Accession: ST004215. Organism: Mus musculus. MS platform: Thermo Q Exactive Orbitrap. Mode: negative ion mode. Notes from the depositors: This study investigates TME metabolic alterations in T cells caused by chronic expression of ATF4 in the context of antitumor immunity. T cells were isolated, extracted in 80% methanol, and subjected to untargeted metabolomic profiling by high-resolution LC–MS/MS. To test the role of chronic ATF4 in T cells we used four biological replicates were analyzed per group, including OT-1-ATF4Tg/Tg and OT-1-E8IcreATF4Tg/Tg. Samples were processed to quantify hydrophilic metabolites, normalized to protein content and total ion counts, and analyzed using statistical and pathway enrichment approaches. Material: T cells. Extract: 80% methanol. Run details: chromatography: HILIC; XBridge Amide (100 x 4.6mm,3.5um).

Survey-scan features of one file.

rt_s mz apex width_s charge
414 197.0222 8.0e4 31 -
414 694.0053 7.9e4 27 -
414 186.0352 7.7e4 48 -
414 261.0646 7.3e4 36 -
414 132.0300 7.1e4 39 -
414 181.0506 6.5e4 31 -
414 103.0036 6.1e4 22 -
414 459.9930 5.6e4 17 -
414 802.6738 5.0e4 19 -
414 518.9875 4.1e4 14 -
414 333.4770 3.9e4 26 -
414 237.1011 3.7e4 26 -
414 835.3478 3.6e4 20 -
414 88.9882 2.9e4 15 -
414 594.4989 2.7e4 10 -
414 554.6569 2.6e4 17 -
416 198.0538 1.4e5 32 -
416 165.0227 1.4e5 31 1
416 466.9832 1.2e5 27 -
416 200.0481 1.1e5 41 -
416 169.0451 8.1e4 32 -
416 185.0044 6.4e4 20 -
416 213.0171 6.3e4 24 -
416 137.9965 5.8e4 32 -
416 201.0323 5.3e4 26 -
416 173.0568 4.8e4 56 -
416 229.1444 4.1e4 8 -
416 152.9960 4.1e4 31 -
416 188.0353 3.0e4 24 -
418 128.0305 3.8e5 20 -
418 128.0414 3.3e5 14 -
418 151.0400 2.8e5 119 -
418 192.0666 2.7e5 48 -
418 227.1036 2.6e5 61 -
418 73.0295 2.2e5 17 -
418 199.0724 2.0e5 63 -
418 128.0429 1.4e5 15 -
418 135.0121 1.2e5 104 -
418 129.0584 9.4e4 8 -
418 171.0410 8.2e4 34 -
418 176.0387 8.0e4 17 -
418 167.0122 6.2e4 29 -
418 285.0898 6.1e4 27 -
418 162.0309 5.2e4 77 -
420 129.0193 2.2e5 43 -
420 157.0366 1.9e5 10 -
420 129.0325 1.7e5 34 -
420 115.0036 1.4e5 51 -
420 186.0771 1.2e5 95 -
420 89.0467 1.2e5 55 -
420 775.9082 9.7e4 8 2
420 164.0353 9.5e4 117 -
420 128.0519 8.9e4 44 -
420 176.9810 5.8e4 7 -
420 133.0757 2.7e4 7 -
421 92.0345 4.3e5 14 -
421 139.9845 3.8e5 12 -
421 128.0306 3.7e5 22 -
421 94.9251 3.4e5 17 -
421 225.0879 3.1e5 77 -
421 147.0663 2.8e5 92 -
421 132.0124 2.6e5 20 -
421 241.1193 2.1e5 54 -
421 130.8891 1.9e5 14 -
421 128.8921 1.8e5 14 -
421 65.0144 1.7e5 9 -
421 200.0928 1.3e5 143 -
421 130.9572 1.2e5 92 -
421 127.8848 1.1e5 44 -
421 187.0723 1.1e5 165 -
421 149.0248 1.0e5 46 -
421 228.1241 8.5e4 66 -
421 225.1244 8.3e4 100 -
421 173.0931 8.1e4 144 -
421 174.0771 7.6e4 9 -
421 213.0879 7.5e4 93 -
421 229.0484 7.2e4 34 -
421 211.1088 6.8e4 37 -
421 128.0185 6.4e4 34 -
421 162.0560 6.1e4 9 -
421 185.0568 5.9e4 31 -
421 156.0302 5.3e4 119 -
421 193.0133 5.1e4 8 -
421 195.0774 4.8e4 8 -
421 223.1088 4.4e4 26 -
421 159.0411 3.7e4 20 -
421 159.0299 3.3e4 15 -
421 161.0822 2.4e4 12 -
423 127.9971 1.6e5 25 -
423 143.0348 1.4e5 199 -
423 206.0822 1.4e5 68 -
423 112.8959 1.3e5 56 -
423 211.0723 1.1e5 68 -
423 99.0451 6.7e4 7 -
423 151.0262 6.3e4 12 -
423 189.0879 4.6e4 42 -
425 89.0163 3.4e5 14 -
425 61.0179 3.3e5 14 -
425 227.1400 2.6e5 207 -
425 128.0751 1.4e5 15 -
425 162.8390 1.3e5 10 -
425 184.8316 1.2e5 15 -
425 160.8419 1.1e5 14 -
425 182.8345 8.7e4 12 -
425 155.0462 7.4e4 94 -
425 112.0152 7.2e4 46 -
425 215.1037 5.8e4 63 -
426 71.0138 2.0e5 17 -
426 220.9708 9.9e4 17 -
426 89.7209 8.8e4 14 -
426 247.0134 7.5e4 14 -
426 288.7782 6.8e4 53 -
426 223.0081 5.6e4 12 -
426 157.0274 5.6e4 15 -
426 257.1142 4.3e4 27 -
428 218.0669 4.2e5 12 -
428 164.9540 3.1e5 12 -
428 155.0097 2.9e5 8 -
428 148.9800 2.3e5 12 -
428 65.0144 2.2e5 7 -
428 127.8825 2.1e5 12 -
428 307.1119 1.8e5 10 -
428 190.0720 1.2e5 8 -
428 125.1476 9.7e4 8 -
428 351.1022 9.4e4 12 -
428 186.7726 7.5e4 10 -
428 222.9682 6.6e4 10 -
428 219.0872 5.9e4 10 -
428 288.9861 5.7e4 12 -
428 195.1138 4.4e4 31 -
428 176.0465 4.3e4 88 -
430 130.0820 1.8e5 14 -
430 115.0206 1.6e5 14 -
430 201.0881 1.5e5 8 -
430 181.0718 1.3e5 19 -
430 173.0042 1.2e5 17 -
430 187.3104 9.8e4 10 -
430 132.9001 8.3e4 19 -
430 132.0383 7.6e4 53 -
430 153.0304 7.0e4 46 -
430 217.1192 6.8e4 70 -
430 132.9542 6.1e4 83 -
430 154.0510 5.6e4 70 -
430 258.7639 5.3e4 20 -
430 221.1030 4.7e4 10 -
430 199.0192 4.2e4 37 -
430 164.0386 4.2e4 20 -
431 92.9748 1.1e5 276 -
431 316.7229 7.2e4 10 -
431 229.1191 7.1e4 17 -
431 134.0539 5.1e4 66 -
431 231.1348 4.3e4 85 -
431 242.7901 4.1e4 17 -
433 129.0193 2.1e5 15 -
433 187.1087 2.0e5 305 -
433 135.8947 1.7e5 19 -
433 135.0271 1.4e5 12 -
433 255.1350 6.3e4 20 -
433 166.0273 6.1e4 7 -
433 154.0260 5.2e4 27 -
433 138.0308 5.0e4 29 -
435 92.0345 4.3e5 14 -
435 80.9751 4.2e5 12 -
435 195.8108 3.5e5 17 -
435 98.9667 3.2e5 90 -
435 199.8049 2.0e5 8 -
435 142.9752 1.6e5 12 -
435 82.9722 1.6e5 12 -
435 143.0542 1.3e5 170 -
435 127.0012 9.3e4 14 -
435 196.0560 3.2e4 17 -
436 146.0822 4.2e4 17 -
436 86.0250 3.3e4 66 -
436 138.0278 3.2e4 24 -
438 89.0350 3.1e5 34 -
438 128.1873 2.7e5 22 -
438 99.0087 6.6e4 19 -
438 129.2095 5.9e4 32 -
438 112.8961 5.8e4 19 -
438 121.1691 4.6e4 19 -
438 131.2288 3.8e4 15 -
438 157.0699 3.2e4 114 -
438 120.8890 3.1e4 7 -
440 215.1288 1.2e5 10 -
440 208.0284 7.5e4 7 -
440 116.2028 6.3e4 12 -
440 128.0200 6.0e4 15 -
440 115.9399 4.6e4 12 -
440 213.0170 4.5e4 73 -
440 145.0143 2.7e4 7 -
442 130.0824 1.8e5 25 -
442 139.0148 6.1e4 77 -
442 116.0434 4.4e4 29 -
442 128.9014 3.9e4 22 -
442 113.0608 3.8e4 66 -
442 117.0688 3.3e4 20 -
442 116.1051 2.8e4 32 -
442 765.9178 2.4e4 15 -
443 203.0825 7.7e4 19 -
443 121.0249 4.3e4 25 -
